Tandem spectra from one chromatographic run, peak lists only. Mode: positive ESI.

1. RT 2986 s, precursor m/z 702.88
ProductMz = 158.97 184.08 185.08 226.96 227.96 294.95 362.94 363.94 430.93
height = 69 300 59 999 35 145 216 31 69

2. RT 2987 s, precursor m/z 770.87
ProductMz = 129.99 158.97 226.96 227.96 294.94 329.25 362.94 363.94 430.81 430.93 431.93 432.93 498.91 566.91
height = 23 104 999 44 118 44 451 41 21 233 53 30 42 28

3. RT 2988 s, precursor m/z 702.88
ProductMz = 90.98 158.97 184.08 185.08 226.96 227.96 294.94 295.95 329.26 362.93 363.94 397.23 430.92 566.90
height = 26 155 459 67 999 50 145 31 38 358 34 28 49 36

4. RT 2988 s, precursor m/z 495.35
ProductMz = 122.08 158.97 159.97 225.01 226.48 226.96 227.96 247.64 294.95 306.26 362.93 492.41 495.35 495.58
height = 22 283 22 24 24 999 40 22 27 25 78 25 412 27

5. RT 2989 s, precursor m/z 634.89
ProductMz = 158.97 226.96 227.96 294.95 329.25 330.25 362.94 430.92 465.23
height = 160 999 77 51 81 23 100 49 21

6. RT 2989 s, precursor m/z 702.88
ProductMz = 158.97 184.08 185.08 226.96 227.97 228.96 294.95 329.25 330.25 362.94 430.92 465.23 566.91
height = 93 395 40 999 60 25 108 30 21 221 95 31 21

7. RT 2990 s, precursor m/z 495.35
ProductMz = 117.03 158.97 226.96 294.94 331.24 362.93 478.77 495.35 495.59 495.64
height = 21 361 999 41 21 69 21 308 52 25

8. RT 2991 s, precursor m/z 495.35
ProductMz = 90.98 121.69 154.46 157.20 158.97 226.96 249.19 294.95 362.94 427.29 431.22 492.40 495.35 495.58
height = 32 27 30 35 260 999 29 83 67 35 30 39 492 48

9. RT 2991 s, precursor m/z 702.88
ProductMz = 158.97 184.08 185.08 226.96 227.96 228.96 294.95 329.25 337.12 362.93 363.94 397.24 430.92 465.23
height = 205 454 32 999 86 37 74 72 33 367 58 39 97 43

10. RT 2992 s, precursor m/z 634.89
ProductMz = 158.97 226.96 227.96 294.95 329.25 330.25 362.93 430.92
height = 189 999 57 31 112 46 139 25

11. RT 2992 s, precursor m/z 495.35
ProductMz = 59.77 90.98 158.97 226.96 362.93 493.43 495.35 495.52
height = 24 32 160 999 41 21 266 23

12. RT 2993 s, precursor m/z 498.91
ProductMz = 90.98 120.97 145.94 158.97 159.97 226.73 226.96 227.96 230.93 261.19 315.16 495.85 496.35 496.87
height = 68 32 35 999 32 36 773 85 32 35 32 109 47 33

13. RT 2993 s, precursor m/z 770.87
ProductMz = 158.97 184.07 226.96 227.96 228.97 294.95 329.25 362.93 363.94 397.25 430.92 465.22 498.91 635.52
height = 188 47 999 99 41 87 92 564 87 53 435 135 56 55

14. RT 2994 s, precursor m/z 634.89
ProductMz = 90.98 158.97 226.96 227.96 294.94 329.25 330.25 362.94 363.94 397.23 430.92
height = 28 180 999 44 54 148 35 110 22 33 26

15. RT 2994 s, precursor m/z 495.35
ProductMz = 90.98 113.09 153.59 158.97 226.96 289.20 294.95 330.25 358.98 362.80 362.93 492.42 495.35 495.58
height = 25 35 26 244 999 25 40 40 23 23 35 40 407 23

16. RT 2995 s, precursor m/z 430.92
ProductMz = 57.87 90.98 91.98 158.74 158.97 159.97 226.96 226.99 387.19 429.32 431.26
height = 69 357 50 57 999 93 126 50 52 38 36

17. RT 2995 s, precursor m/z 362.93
ProductMz = 86.83 90.98 158.97 176.98 226.96 289.11 361.17
height = 78 281 999 74 136 87 78

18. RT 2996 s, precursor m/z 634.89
ProductMz = 158.97 226.96 227.96 228.96 294.94 329.25 330.25 362.94 430.93
height = 227 999 55 31 21 223 33 66 56

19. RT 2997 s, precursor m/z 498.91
ProductMz = 70.32 90.94 90.98 94.95 125.53 158.97 159.97 176.98 226.96 227.96 299.93 427.30 496.42 499.30
height = 32 32 78 31 37 999 120 34 792 112 32 40 35 37

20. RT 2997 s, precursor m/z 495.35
ProductMz = 158.97 226.96 313.24 362.93 449.65 486.37 493.46 495.35 495.43 495.58
height = 198 999 29 43 22 22 22 187 21 32

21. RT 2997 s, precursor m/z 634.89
ProductMz = 158.97 226.96 227.96 228.96 294.95 329.25 330.25 362.93 430.93 498.91
height = 147 999 52 23 56 140 55 45 22 28

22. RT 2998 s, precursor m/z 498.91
ProductMz = 65.26 68.47 90.98 151.82 158.97 159.97 160.97 226.96 227.96 244.97 330.18 495.36 495.85 497.36
height = 42 39 110 37 999 136 66 761 87 39 39 66 123 37

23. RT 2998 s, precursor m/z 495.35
ProductMz = 90.98 158.97 181.72 216.92 216.94 217.55 218.93 220.85 226.96 295.94 330.27 362.94 492.42 495.35
height = 54 212 26 24 26 25 25 25 999 27 31 59 37 261

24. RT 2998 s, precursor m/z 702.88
ProductMz = 125.00 158.97 184.08 185.08 226.96 227.96 294.94 329.25 330.25 362.94 397.24 430.92 465.24
height = 33 170 281 30 999 36 85 145 21 208 44 92 25

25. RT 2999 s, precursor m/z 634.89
ProductMz = 158.97 226.96 227.96 228.96 294.95 329.25 330.25 347.26 362.93 363.93 430.92 498.93
height = 242 999 43 31 52 166 39 21 120 20 32 30

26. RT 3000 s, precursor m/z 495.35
ProductMz = 71.00 138.42 158.97 179.15 214.19 216.92 226.92 226.96 227.00 294.95 329.25 362.93 495.35 495.58
height = 24 23 344 23 23 31 24 999 31 44 29 68 251 40

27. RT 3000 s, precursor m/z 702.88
ProductMz = 158.97 184.08 185.08 226.96 227.96 294.95 329.25 330.25 362.93 363.94 397.24 430.93 465.23
height = 117 382 31 999 46 104 84 30 269 37 23 114 43

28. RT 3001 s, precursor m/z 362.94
ProductMz = 70.47 90.98 114.06 158.97 226.96
height = 102 271 97 999 233

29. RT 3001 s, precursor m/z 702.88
ProductMz = 158.97 184.08 226.96 227.96 228.96 294.94 329.25 330.25 362.93 363.94 364.93 397.24 430.92 465.23
height = 120 193 999 49 28 103 93 41 275 33 30 21 105 38

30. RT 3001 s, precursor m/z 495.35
ProductMz = 83.76 88.73 90.98 142.82 149.44 153.94 158.97 226.96 227.96 294.94 362.94 430.93 492.41 495.35
height = 26 22 38 23 24 22 248 999 25 27 100 25 27 296

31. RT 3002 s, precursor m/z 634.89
ProductMz = 158.97 226.96 227.96 228.96 294.95 329.25 362.94 430.92
height = 194 999 50 32 34 55 108 37

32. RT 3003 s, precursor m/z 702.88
ProductMz = 158.97 184.08 226.96 227.96 294.94 329.25 362.94 363.94 430.92 431.93 465.23
height = 111 178 999 48 76 37 281 23 100 22 33

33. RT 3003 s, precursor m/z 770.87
ProductMz = 158.97 210.98 226.96 227.96 294.94 329.25 362.93 397.24 430.92 431.93 432.93 465.23 498.91 770.90
height = 170 26 999 43 162 67 530 31 339 29 38 46 104 27

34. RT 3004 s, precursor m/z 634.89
ProductMz = 158.97 226.96 227.96 228.96 329.25 362.93 430.92
height = 169 999 58 29 61 132 33

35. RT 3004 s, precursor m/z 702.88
ProductMz = 158.97 184.08 226.96 227.96 294.94 329.25 362.93 363.94 430.92
height = 113 213 999 56 107 32 275 22 68

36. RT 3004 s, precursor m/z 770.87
ProductMz = 158.97 226.96 227.96 294.94 329.26 362.93 363.94 430.92 431.93 432.93 465.22 466.23 498.91 566.90
height = 130 999 42 125 28 552 55 314 86 39 42 33 56 51

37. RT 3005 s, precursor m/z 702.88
ProductMz = 158.97 184.08 185.08 226.96 227.96 228.96 294.95 362.94 363.94 430.93 431.93
height = 159 156 22 999 53 36 115 276 27 103 21

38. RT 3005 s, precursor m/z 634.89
ProductMz = 158.97 226.96 227.96 294.95 329.25 362.94 430.92
height = 156 999 45 42 29 115 28

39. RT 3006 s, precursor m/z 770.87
ProductMz = 158.97 226.96 227.96 294.94 329.25 362.93 363.94 364.94 430.92 431.92 498.91 566.90 567.89 702.88
height = 78 999 62 130 23 506 27 34 334 48 57 21 21 22

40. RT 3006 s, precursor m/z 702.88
ProductMz = 158.97 184.08 226.96 227.96 294.95 362.93 430.92 498.91
height = 82 170 999 33 82 287 73 30

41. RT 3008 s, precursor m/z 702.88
ProductMz = 158.97 184.08 185.08 226.96 227.96 294.94 362.94 430.92 431.93 566.90
height = 153 128 22 999 43 122 305 145 21 28

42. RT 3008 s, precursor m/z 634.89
ProductMz = 158.97 226.96 227.96 228.96 294.95 362.93 430.93
height = 156 999 48 24 33 112 40

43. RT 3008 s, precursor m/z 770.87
ProductMz = 90.98 158.97 226.96 227.96 228.96 294.94 362.93 363.94 430.92 431.93 465.22 498.91 566.90 634.89
height = 24 137 999 71 37 169 566 54 328 28 24 101 83 29

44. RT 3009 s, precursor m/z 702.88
ProductMz = 158.97 184.08 226.96 227.96 294.95 362.93 363.94 430.93 498.92
height = 105 112 999 44 105 247 21 162 20

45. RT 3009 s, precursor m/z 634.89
ProductMz = 158.97 226.96 227.96 228.96 294.95 362.94 430.92
height = 229 999 41 29 61 115 43

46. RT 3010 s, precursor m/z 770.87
ProductMz = 158.97 226.96 227.96 228.96 294.94 362.93 363.94 430.92 431.93 498.92 566.90 634.89
height = 155 999 41 36 105 596 32 358 30 66 52 24

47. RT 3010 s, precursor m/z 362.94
ProductMz = 90.98 140.64 158.97 164.93 226.96 227.96
height = 233 77 999 61 220 83

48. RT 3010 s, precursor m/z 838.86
ProductMz = 158.97 226.96 227.96 294.95 362.93 363.95 430.92 431.92 465.23 498.91 566.90 567.91 634.89 702.88
height = 155 999 27 124 741 39 858 99 25 177 189 31 58 30

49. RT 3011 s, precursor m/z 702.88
ProductMz = 158.97 184.08 226.96 227.96 294.94 362.94 363.94 430.92 498.91
height = 118 124 999 58 117 335 22 136 23

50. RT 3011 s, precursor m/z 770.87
ProductMz = 158.97 226.96 227.96 294.95 362.93 363.94 430.92 431.92 498.91 566.91
height = 68 999 30 146 504 57 378 44 38 50

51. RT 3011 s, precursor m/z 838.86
ProductMz = 158.97 226.96 227.96 294.95 362.94 363.94 364.94 430.92 431.93 498.91 499.92 566.91 634.90 702.88
height = 167 998 53 125 957 148 44 999 96 271 34 107 75 41

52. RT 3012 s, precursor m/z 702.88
ProductMz = 158.97 184.08 226.96 227.96 294.95 362.93 430.93
height = 126 61 999 50 77 223 112

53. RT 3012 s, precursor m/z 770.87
ProductMz = 158.97 226.96 227.96 294.95 362.93 363.94 430.92 431.93 498.91 566.90 634.89
height = 145 999 39 126 472 50 280 29 45 28 32

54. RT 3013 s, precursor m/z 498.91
ProductMz = 90.98 158.97 159.97 160.97 226.96 227.96 495.85 496.35
height = 130 999 50 27 763 42 53 27

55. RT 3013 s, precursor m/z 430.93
ProductMz = 46.02 55.95 90.98 100.51 104.68 127.79 134.91 151.03 158.93 158.97 159.97 160.97 226.80 226.96
height = 26 28 126 27 28 23 33 44 23 999 44 24 27 198

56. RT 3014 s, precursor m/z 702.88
ProductMz = 158.97 184.08 226.96 227.96 294.94 362.94 363.95 430.92 498.92
height = 114 81 999 64 107 301 32 121 26

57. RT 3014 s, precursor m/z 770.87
ProductMz = 158.97 226.96 227.96 294.95 362.93 363.93 364.94 430.92 431.92 498.91 566.90
height = 127 999 46 146 583 53 34 298 29 64 35

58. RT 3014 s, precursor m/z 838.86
ProductMz = 158.97 226.96 227.96 294.95 362.94 363.94 430.92 431.93 432.93 498.91 566.90 634.89 702.88 770.87
height = 194 926 45 145 745 49 999 126 47 223 164 77 40 40

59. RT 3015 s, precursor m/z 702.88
ProductMz = 158.97 184.08 226.96 227.96 294.95 362.93 430.92 498.91
height = 111 87 999 39 72 231 94 29

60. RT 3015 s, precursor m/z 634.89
ProductMz = 158.97 226.96 227.96 294.95 362.94 430.92
height = 219 999 64 41 109 47

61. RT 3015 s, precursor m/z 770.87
ProductMz = 158.97 226.96 227.96 294.95 295.95 362.93 363.94 430.92 431.92 498.91 566.90 634.89
height = 128 999 48 87 23 457 22 296 23 81 34 25

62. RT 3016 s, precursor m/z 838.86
ProductMz = 158.97 226.96 227.96 228.96 242.93 294.94 362.93 363.94 430.92 431.93 432.92 498.91 566.90 634.89
height = 255 927 36 40 34 198 927 46 999 82 48 209 166 55

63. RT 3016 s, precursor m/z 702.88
ProductMz = 158.97 184.08 226.96 227.96 228.96 294.95 362.94 363.94 430.92 498.91
height = 111 88 999 42 28 80 236 28 103 25

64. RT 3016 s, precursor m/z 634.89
ProductMz = 158.97 226.96 227.96 228.96 294.94 362.94 430.92
height = 167 999 32 24 31 105 42

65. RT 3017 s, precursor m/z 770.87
ProductMz = 158.97 226.96 227.96 228.96 294.95 362.93 363.94 430.92 431.93 432.91 498.91 566.90
height = 78 999 55 32 106 526 47 337 20 23 65 39

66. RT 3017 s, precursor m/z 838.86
ProductMz = 158.97 226.96 227.96 294.95 295.94 362.93 363.94 430.93 431.93 498.91 566.90 634.89 702.87 770.87
height = 202 856 78 161 35 661 56 999 67 213 162 52 44 36

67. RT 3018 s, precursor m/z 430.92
ProductMz = 66.06 90.77 90.98 158.94 158.97 159.96 176.98 214.05 216.95 226.96 227.96 228.96 297.17
height = 31 26 173 33 999 25 45 25 28 321 24 28 26

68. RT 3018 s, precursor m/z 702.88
ProductMz = 158.97 184.08 226.96 227.96 294.95 362.94 363.94 430.92 498.91
height = 140 120 999 43 81 265 24 85 21

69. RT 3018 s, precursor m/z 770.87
ProductMz = 158.97 159.97 226.96 227.96 294.95 362.93 363.94 364.94 430.92 431.93 432.92 498.92 566.90 634.89
height = 165 26 999 90 174 547 55 22 335 39 30 44 33 22

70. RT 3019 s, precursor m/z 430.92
ProductMz = 46.04 90.73 90.98 91.98 96.10 103.69 118.05 150.50 151.43 158.97 159.98 160.97 176.88 226.96
height = 25 27 152 23 24 23 23 23 32 999 50 23 23 315

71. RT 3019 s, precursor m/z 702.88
ProductMz = 158.97 184.08 226.96 227.96 294.95 362.93 430.92 498.92
height = 123 109 999 34 138 223 78 22

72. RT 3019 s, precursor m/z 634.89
ProductMz = 158.97 226.96 227.96 228.96 294.94 362.94 430.92
height = 192 999 41 22 44 108 45

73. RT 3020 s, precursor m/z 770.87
ProductMz = 158.97 226.96 227.96 294.95 362.93 363.94 364.94 378.91 430.92 431.93 498.92 566.90
height = 92 999 27 83 503 60 36 21 327 32 73 41

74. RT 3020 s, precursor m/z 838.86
ProductMz = 158.97 226.96 228.97 294.95 362.94 363.94 364.94 430.92 431.92 432.92 498.91 566.91 634.89 770.88
height = 89 854 47 189 665 63 31 999 53 50 248 117 50 39

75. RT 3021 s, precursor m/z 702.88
ProductMz = 158.97 184.08 226.96 227.96 294.95 362.94 430.92 498.91
height = 124 114 999 53 105 208 134 38

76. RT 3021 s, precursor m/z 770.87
ProductMz = 158.97 226.96 227.96 294.95 362.94 363.94 430.92 431.93 498.91 566.90
height = 95 999 56 116 417 45 257 48 29 31

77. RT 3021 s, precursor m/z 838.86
ProductMz = 158.97 226.96 227.96 242.93 294.94 362.94 363.94 430.92 431.93 432.92 498.91 499.92 566.90 634.89
height = 149 999 48 40 163 729 39 950 78 31 274 29 140 39

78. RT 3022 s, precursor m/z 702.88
ProductMz = 158.97 184.08 226.96 227.96 294.95 362.93 363.94 430.92 498.91
height = 115 166 999 31 130 344 23 124 27

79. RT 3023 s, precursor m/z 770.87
ProductMz = 106.96 158.97 226.96 227.96 228.96 294.95 362.93 363.94 430.92 431.92 432.92 498.91 634.90 702.87
height = 25 136 999 48 34 138 591 52 493 36 21 65 23 21

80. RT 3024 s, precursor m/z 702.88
ProductMz = 158.97 184.08 226.96 227.96 228.96 294.95 362.94 363.94 430.93 498.91
height = 118 136 999 48 33 110 290 26 104 36

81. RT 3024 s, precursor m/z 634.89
ProductMz = 158.97 226.96 227.96 294.94 362.93 430.93
height = 192 999 25 41 107 41

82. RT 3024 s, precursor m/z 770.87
ProductMz = 158.97 226.96 227.96 294.95 362.93 363.94 430.93 431.93 498.91 566.90
height = 130 999 37 144 564 21 302 41 57 61

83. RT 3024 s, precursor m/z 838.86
ProductMz = 158.97 226.96 227.96 242.93 294.95 362.94 363.94 430.92 431.93 432.92 498.91 499.91 566.90 634.89
height = 81 966 67 53 225 816 61 999 87 76 298 54 97 87

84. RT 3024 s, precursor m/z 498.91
ProductMz = 90.98 158.73 158.91 158.97 159.97 160.97 226.96 227.96 228.96 298.92 495.85
height = 108 24 24 999 48 31 946 45 40 21 55

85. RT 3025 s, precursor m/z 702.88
ProductMz = 158.97 184.08 226.96 227.96 228.96 294.95 362.94 363.94 430.93 431.94
height = 87 185 999 34 25 94 318 32 95 21

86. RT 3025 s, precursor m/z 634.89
ProductMz = 158.97 226.96 227.96 228.96 294.95 362.94 430.93
height = 241 999 47 22 62 116 32

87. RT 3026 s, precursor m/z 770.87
ProductMz = 158.97 226.96 227.96 242.93 294.95 362.93 363.94 364.94 430.92 431.93 432.94 498.91 702.88
height = 184 999 24 36 149 708 29 31 365 22 27 75 21

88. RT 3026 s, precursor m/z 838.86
ProductMz = 158.97 226.96 227.96 242.93 294.95 362.93 363.94 430.93 431.93 498.91 499.93 566.90 634.90 702.88
height = 107 999 69 45 106 584 49 970 149 181 42 76 85 40

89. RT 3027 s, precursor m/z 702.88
ProductMz = 158.97 184.08 185.08 226.96 227.96 294.94 362.93 363.94 364.94 430.92 498.91
height = 91 306 44 999 43 107 236 24 22 105 30

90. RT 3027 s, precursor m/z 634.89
ProductMz = 158.97 226.96 227.96 294.95 362.94 430.92
height = 187 999 35 40 132 47

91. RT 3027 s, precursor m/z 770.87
ProductMz = 158.97 174.95 226.96 227.96 294.95 295.95 362.93 363.94 364.94 430.92 431.93 432.93 498.91 634.90
height = 158 23 999 35 173 23 602 52 49 323 54 33 34 21

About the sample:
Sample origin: Homo sapiens
Acquired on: maXis
Study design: Sputum samples from people with cystic fibrosis are compared with samples from non-CF (healthy) individuals by LC-MS/MS on a maXis instrument. The design supports a comparison of disease groups.
Run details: method: maXis instrument, HPLC; material: sputum; clinical group: non-CF healthy
Data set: CF sputum HPLC CF v non-CF maxis
Tags: Cystic Fibrosis
